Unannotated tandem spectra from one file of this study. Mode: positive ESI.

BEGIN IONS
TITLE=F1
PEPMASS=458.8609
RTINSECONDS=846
262.9058 999
164.9300 291
244.8964 125
225.2651 45
END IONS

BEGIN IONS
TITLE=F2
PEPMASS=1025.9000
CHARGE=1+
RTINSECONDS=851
184.0730 999
511.3587 115
413.9795 108
303.9982 103
644.2828 97
158.8376 93
94.9186 91
335.3575 91
END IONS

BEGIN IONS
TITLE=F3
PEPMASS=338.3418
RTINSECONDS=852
142.9477 999
338.3409 123
321.3142 43
END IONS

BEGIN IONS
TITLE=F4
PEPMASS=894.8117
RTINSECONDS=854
577.5184 999
603.5361 196
502.8232 167
553.8773 143
587.4825 123
615.2988 117
519.7774 114
404.8456 110
246.1660 108
467.3775 104
440.8145 102
177.0737 99
92.0534 83
END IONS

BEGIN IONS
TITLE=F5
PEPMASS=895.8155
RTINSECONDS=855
578.5165 999
577.5135 410
372.2142 302
548.5239 302
187.8628 263
198.8983 225
END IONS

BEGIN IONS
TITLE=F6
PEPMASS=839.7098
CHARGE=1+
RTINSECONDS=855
839.7009 999
110.0999 343
123.0968 273
83.9040 228
END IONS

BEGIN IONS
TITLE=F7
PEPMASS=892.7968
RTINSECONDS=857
577.5209 999
633.8516 248
807.1665 217
406.1740 185
136.1299 184
368.0952 180
337.2596 177
80.0704 162
END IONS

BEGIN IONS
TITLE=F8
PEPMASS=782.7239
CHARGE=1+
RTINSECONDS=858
509.4536 999
537.4844 655
523.4664 508
469.0764 447
264.1062 384
198.1203 351
77.1055 287
END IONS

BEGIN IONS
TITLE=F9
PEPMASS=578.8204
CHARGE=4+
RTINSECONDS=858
382.8643 999
284.8889 229
1960.8344 109
412.2297 85
976.9012 81
682.7324 76
467.4919 67
352.7202 58
159.0830 53
164.9297 51
212.7571 46
172.5059 46
194.2386 45
164.8226 45
END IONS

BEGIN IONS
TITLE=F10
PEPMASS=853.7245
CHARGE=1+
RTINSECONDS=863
853.7250 999
811.5228 78
701.3664 77
422.0774 68
322.2268 64
240.1992 61
182.9400 61
109.0647 56
79.1006 55
END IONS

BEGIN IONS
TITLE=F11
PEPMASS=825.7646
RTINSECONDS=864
525.4694 999
552.4938 899
579.5254 891
524.4726 874
551.4971 830
580.5262 646
550.4901 552
526.4788 533
605.9863 448
244.9061 430
175.9816 422
END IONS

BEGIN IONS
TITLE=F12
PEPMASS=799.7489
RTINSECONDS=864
525.4764 999
526.4775 739
524.4736 569
554.5089 561
553.5057 388
786.2345 340
524.5619 300
127.1444 273
280.9742 262
274.0769 252
285.9819 241
73.0556 222
80.9522 215
END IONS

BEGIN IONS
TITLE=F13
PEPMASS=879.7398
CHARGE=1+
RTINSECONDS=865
879.7380 999
74.0964 284
500.1003 125
208.0679 122
320.8646 110
147.0105 109
140.1338 106
119.9702 101
END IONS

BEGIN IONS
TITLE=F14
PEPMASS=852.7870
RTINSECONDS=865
580.5229 999
578.5136 984
272.1997 872
248.1257 848
149.1016 846
577.5160 792
579.5108 784
552.4862 781
END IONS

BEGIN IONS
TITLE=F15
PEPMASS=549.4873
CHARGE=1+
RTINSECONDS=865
473.1521 999
463.0450 998
365.3765 988
353.3859 984
274.2914 904
58.9318 799
209.0393 775
END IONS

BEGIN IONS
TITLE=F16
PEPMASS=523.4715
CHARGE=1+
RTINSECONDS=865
363.8047 999
236.8110 949
233.9145 939
67.0288 819
57.9964 773
END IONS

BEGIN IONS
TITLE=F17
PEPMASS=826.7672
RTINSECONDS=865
552.4937 999
551.4943 643
580.5249 580
553.5023 567
525.4757 469
402.0636 434
579.5237 390
186.0737 366
109.1011 348
103.8948 338
173.0645 306
END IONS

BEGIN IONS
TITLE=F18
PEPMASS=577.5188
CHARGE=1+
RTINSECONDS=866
297.8397 999
221.5264 999
207.3233 943
88.7909 895
91.2917 822
71.2593 692
55.5401 654
54.6481 651
50.0788 632
67.0535 598
END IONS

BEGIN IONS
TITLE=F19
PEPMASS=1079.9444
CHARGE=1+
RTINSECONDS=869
184.0730 999
436.8241 135
373.4059 121
412.9213 118
100.0516 114
364.1765 107
282.2216 100
158.8618 99
257.7780 98
END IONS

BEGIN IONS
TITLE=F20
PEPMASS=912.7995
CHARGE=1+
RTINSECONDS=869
712.6997 999
874.9074 980
536.4778 873
657.0659 809
414.9417 779
221.2058 768
669.2446 767
105.9568 645
END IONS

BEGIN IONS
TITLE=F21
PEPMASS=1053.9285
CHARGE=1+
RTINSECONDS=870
184.0728 999
950.1037 115
320.8441 114
609.7112 109
235.7679 107
676.1987 107
282.2991 98
88.0679 81
END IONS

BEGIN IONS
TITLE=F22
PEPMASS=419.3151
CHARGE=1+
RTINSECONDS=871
149.0229 999
85.1010 819
71.0854 703
57.0700 304
140.1562 281
END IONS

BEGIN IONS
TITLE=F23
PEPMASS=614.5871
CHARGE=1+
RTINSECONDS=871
369.3480 999
251.3458 166
287.8596 161
102.2065 146
145.5037 146
168.3847 138
246.6199 135
85.3273 126
50.3864 100
END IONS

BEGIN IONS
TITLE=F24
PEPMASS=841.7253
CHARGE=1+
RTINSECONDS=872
841.7172 999
684.1688 204
165.9108 195
723.3681 187
218.7575 169
193.1874 169
181.2160 160
317.2812 158
152.8524 155
164.9844 149
END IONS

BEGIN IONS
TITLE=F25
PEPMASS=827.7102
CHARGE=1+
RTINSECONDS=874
827.7023 999
684.0382 320
452.5397 275
89.8679 235
111.0856 220
94.9670 215
133.8729 200
END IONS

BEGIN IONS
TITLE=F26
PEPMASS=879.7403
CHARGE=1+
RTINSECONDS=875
879.7287 999
847.2185 263
258.2306 241
177.7751 222
65.7853 214
END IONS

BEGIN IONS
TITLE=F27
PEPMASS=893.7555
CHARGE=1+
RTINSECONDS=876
893.7628 999
370.2970 265
805.7042 248
614.4078 230
114.0947 208
104.9286 198
376.0099 193
120.0647 184
END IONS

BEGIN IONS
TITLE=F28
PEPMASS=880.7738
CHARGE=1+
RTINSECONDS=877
623.5015 999
871.9272 140
480.0993 128
778.7064 127
467.7051 109
END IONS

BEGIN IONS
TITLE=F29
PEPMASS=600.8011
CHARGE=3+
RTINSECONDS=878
404.8459 999
386.8361 149
1630.7626 135
565.5587 118
598.7531 117
447.8220 111
502.8251 104
429.0874 101
348.2655 96
276.9985 85
281.7556 85
306.4548 84
157.3640 80
185.5889 78
END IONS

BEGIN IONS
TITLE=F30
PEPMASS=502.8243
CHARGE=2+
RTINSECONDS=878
404.8455 999
386.8338 822
284.8872 393
164.9292 326
252.0791 208
534.2286 201
209.5336 199
205.6858 177
180.9915 176
144.7447 172
96.9160 171
101.3820 165
83.8189 148
END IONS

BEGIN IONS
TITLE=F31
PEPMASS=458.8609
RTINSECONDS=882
262.9061 999
164.9298 362
244.8955 123
207.2454 41
END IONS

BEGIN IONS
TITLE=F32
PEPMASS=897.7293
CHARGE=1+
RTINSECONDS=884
708.9606 999
98.1025 698
97.0730 673
74.9695 616
62.9675 599
END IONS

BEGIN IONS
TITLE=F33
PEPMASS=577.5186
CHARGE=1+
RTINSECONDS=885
577.5187 999
508.5100 202
319.1394 191
97.1007 186
161.0583 172
80.8838 161
END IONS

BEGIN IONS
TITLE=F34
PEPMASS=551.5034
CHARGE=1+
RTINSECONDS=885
537.2625 999
551.4972 906
222.8018 864
173.2110 842
366.0744 819
156.9233 753
507.8217 748
231.0430 722
266.7093 686
END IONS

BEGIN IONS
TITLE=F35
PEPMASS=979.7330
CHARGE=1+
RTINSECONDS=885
881.7531 999
604.9720 130
121.9114 121
250.0768 106
END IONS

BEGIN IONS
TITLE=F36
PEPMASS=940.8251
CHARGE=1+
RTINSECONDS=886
206.1611 999
650.4758 969
80.0489 899
163.1298 886
78.0285 810
141.1302 730
74.0220 710
END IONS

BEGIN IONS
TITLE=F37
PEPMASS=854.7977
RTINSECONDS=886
580.5281 999
579.5238 923
581.5302 753
554.5112 563
553.5093 539
555.5143 287
552.4991 284
578.5219 220
580.4547 99
444.7444 97
240.2413 92
435.9308 92
242.9385 85
97.9810 83
END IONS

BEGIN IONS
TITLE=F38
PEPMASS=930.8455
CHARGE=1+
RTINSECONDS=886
665.9323 999
656.4916 927
525.7368 812
355.2537 765
569.7889 750
196.8346 709
END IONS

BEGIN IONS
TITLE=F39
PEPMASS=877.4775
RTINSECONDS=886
578.5208 999
577.5172 503
604.5364 490
603.5336 188
265.2520 56
95.0850 45
109.1009 41
END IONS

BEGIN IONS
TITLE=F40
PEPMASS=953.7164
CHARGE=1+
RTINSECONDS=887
855.7374 999
770.3175 213
452.0372 190
271.7200 190
536.3681 181
427.4908 170
END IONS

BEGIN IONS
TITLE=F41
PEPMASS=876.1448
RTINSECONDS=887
577.5173 999
603.5334 452
265.2520 58
END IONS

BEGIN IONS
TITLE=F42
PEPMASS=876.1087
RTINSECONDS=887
577.5173 999
603.5328 434
265.2523 63
END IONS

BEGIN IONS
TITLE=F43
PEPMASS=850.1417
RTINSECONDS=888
577.5172 999
551.5024 597
549.4874 71
239.2362 56
579.5328 46
95.0853 45
END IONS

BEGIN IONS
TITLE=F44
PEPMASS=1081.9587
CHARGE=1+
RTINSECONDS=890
184.0728 999
1067.1677 202
886.2888 185
278.8855 175
202.0288 173
437.2713 161
129.9753 159
545.4811 151
END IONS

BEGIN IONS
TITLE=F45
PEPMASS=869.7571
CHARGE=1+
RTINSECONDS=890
869.7533 999
833.5950 149
400.3819 105
182.8562 101
399.0872 101
253.9462 93
97.9808 87
END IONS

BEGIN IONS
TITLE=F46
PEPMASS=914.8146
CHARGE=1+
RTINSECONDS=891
91.2921 999
174.9507 503
142.4255 498
114.1405 463
94.3419 450
225.5895 450
END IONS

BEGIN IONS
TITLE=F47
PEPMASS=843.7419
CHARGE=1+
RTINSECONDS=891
843.7367 999
497.2929 214
269.9982 212
387.4745 182
80.1056 164
79.8992 153
END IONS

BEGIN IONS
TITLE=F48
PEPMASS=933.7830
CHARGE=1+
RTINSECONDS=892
933.7755 999
242.0353 326
293.2419 297
383.4492 296
108.0505 282
END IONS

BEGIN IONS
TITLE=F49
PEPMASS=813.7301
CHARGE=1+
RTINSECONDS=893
813.7273 999
698.7851 138
188.8550 109
107.9049 107
212.0581 104
END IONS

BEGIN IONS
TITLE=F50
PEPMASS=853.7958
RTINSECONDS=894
579.5208 999
580.5256 922
554.5106 579
553.5055 404
308.0432 308
373.0879 306
126.9013 272
119.0394 269
204.9246 255
63.9611 243
END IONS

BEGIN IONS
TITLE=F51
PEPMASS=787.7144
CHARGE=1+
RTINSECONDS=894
787.7111 999
167.2143 201
311.1270 186
215.7707 179
100.0098 176
END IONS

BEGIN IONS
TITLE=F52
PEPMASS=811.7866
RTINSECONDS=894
537.5143 999
85.1007 637
739.8719 613
341.1896 605
381.7928 549
243.1461 484
64.0408 427
64.0047 426
72.0885 421
END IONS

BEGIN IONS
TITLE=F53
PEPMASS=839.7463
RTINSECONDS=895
566.5210 999
552.5054 491
565.5172 423
551.5012 298
538.4894 135
839.7429 109
580.5375 103
537.4852 95
95.0854 62
62.9469 51
83.0855 44
END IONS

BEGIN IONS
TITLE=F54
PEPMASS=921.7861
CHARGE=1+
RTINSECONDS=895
921.7794 999
880.0742 376
621.5302 289
263.0750 267
198.0607 258
248.9819 247
86.9992 196
END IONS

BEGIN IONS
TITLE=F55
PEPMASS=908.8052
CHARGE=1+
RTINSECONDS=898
623.5018 999
651.5299 331
709.3165 116
864.4838 101
427.9793 93
END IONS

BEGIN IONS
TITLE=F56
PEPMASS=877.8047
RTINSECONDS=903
577.5183 999
578.5198 943
604.5315 684
541.3157 410
296.0045 351
239.2392 334
272.8619 333
145.0905 326
343.1397 320
END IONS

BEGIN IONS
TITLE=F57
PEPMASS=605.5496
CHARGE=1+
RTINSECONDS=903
605.5489 999
91.2950 643
241.5411 481
155.6068 431
196.5862 427
235.9005 421
367.5870 398
101.4034 365
125.8776 348
51.6439 318
END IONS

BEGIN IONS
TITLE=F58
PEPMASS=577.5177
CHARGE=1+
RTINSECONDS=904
577.5134 999
351.2620 599
234.8846 560
348.0940 545
END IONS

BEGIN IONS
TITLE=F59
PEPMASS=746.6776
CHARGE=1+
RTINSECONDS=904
369.3501 999
300.9154 312
183.8618 245
101.0566 232
END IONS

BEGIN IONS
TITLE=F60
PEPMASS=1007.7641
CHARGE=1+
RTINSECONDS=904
909.7853 999
652.9142 136
122.9043 133
76.9048 129
191.8417 129
614.7991 128
569.5337 128
304.7616 123
187.8288 121
END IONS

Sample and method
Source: Homo sapiens
Acquired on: Thermo Q Exactive Orbitrap
Preparation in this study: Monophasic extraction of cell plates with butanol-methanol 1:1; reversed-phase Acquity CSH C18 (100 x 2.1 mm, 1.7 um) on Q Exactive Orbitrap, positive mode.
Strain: CWR22res
Extract: butanol-methanol 1:1
Genotype: THEM6 overexpression
Material: prostate cancer cells
Sample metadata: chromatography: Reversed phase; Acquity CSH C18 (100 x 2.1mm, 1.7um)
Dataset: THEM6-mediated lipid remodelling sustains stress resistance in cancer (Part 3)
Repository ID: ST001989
